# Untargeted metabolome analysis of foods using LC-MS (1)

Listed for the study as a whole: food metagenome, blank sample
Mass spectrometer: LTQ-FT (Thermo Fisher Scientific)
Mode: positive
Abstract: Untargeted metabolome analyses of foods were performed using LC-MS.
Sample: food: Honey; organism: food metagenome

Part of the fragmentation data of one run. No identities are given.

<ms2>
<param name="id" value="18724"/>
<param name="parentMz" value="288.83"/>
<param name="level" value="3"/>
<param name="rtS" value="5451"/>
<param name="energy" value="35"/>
<mz>253.217 261.223</mz>
<intensity>436 999</intensity>
</ms2>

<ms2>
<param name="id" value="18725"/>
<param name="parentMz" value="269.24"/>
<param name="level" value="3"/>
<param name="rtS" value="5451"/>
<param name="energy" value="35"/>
<mz>212.143 213.124 253.283</mz>
<intensity>231 999 85</intensity>
</ms2>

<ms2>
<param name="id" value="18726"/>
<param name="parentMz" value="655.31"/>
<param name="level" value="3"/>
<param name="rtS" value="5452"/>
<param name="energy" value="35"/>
<mz>269.003 294.958 315.086 373.190 417.268 419.082 463.651 551.469</mz>
<intensity>469 131 236 102 425 442 280 999</intensity>
</ms2>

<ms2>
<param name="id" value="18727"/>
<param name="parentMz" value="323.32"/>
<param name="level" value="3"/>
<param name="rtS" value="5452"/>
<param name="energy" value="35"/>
<mz>121.047 131.012 149.136 169.032 183.096 245.156 247.174 281.269 295.249 305.148</mz>
<intensity>125 188 167 749 654 301 206 136 155 999</intensity>
</ms2>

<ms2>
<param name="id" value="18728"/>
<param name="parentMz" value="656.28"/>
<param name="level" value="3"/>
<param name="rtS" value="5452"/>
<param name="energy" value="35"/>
<mz>224.879 270.290 353.310 373.328 374.119 463.327 550.097 551.619 552.382 612.191</mz>
<intensity>82 132 124 182 177 87 86 656 999 315</intensity>
</ms2>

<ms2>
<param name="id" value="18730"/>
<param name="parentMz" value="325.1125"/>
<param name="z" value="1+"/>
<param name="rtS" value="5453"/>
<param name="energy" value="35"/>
<mz>127.135 162.919 213.227 252.982 258.870 268.215 269.219 271.025 288.788 307.116</mz>
<intensity>63 96 61 84 129 677 999 312 958 519</intensity>
</ms2>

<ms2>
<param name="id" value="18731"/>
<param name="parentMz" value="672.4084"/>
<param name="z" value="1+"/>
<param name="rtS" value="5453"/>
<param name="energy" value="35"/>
<mz>373.164 551.227 567.108 655.231</mz>
<intensity>42 159 29 999</intensity>
</ms2>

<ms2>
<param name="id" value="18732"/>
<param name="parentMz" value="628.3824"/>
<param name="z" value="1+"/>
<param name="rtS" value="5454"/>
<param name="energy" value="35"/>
<mz>309.310 505.479 507.269 508.292 586.308 611.236 612.276</mz>
<intensity>53 32 164 77 23 962 999</intensity>
</ms2>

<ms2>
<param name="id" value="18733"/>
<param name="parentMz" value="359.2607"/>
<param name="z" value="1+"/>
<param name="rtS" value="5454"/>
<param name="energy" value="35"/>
<mz>247.207 251.302 265.230 313.269 315.390 323.367 341.274</mz>
<intensity>62 327 130 29 30 49 999</intensity>
</ms2>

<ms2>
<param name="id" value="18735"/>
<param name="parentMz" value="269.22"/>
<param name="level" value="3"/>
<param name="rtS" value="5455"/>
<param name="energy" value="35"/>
<mz>211.970 213.142 252.265 253.278</mz>
<intensity>280 999 77 88</intensity>
</ms2>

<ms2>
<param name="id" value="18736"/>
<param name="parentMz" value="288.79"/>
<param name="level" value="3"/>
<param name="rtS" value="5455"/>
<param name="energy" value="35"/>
<mz>195.267 240.788 253.462 271.282 278.347</mz>
<intensity>679 622 999 258 231</intensity>
</ms2>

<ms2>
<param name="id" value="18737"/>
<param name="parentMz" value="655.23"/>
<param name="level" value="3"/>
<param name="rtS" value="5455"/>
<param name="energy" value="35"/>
<mz>220.847 265.190 269.079 299.198 311.075 373.280 463.337 549.279 551.252 611.152</mz>
<intensity>63 63 93 58 82 359 122 63 999 90</intensity>
</ms2>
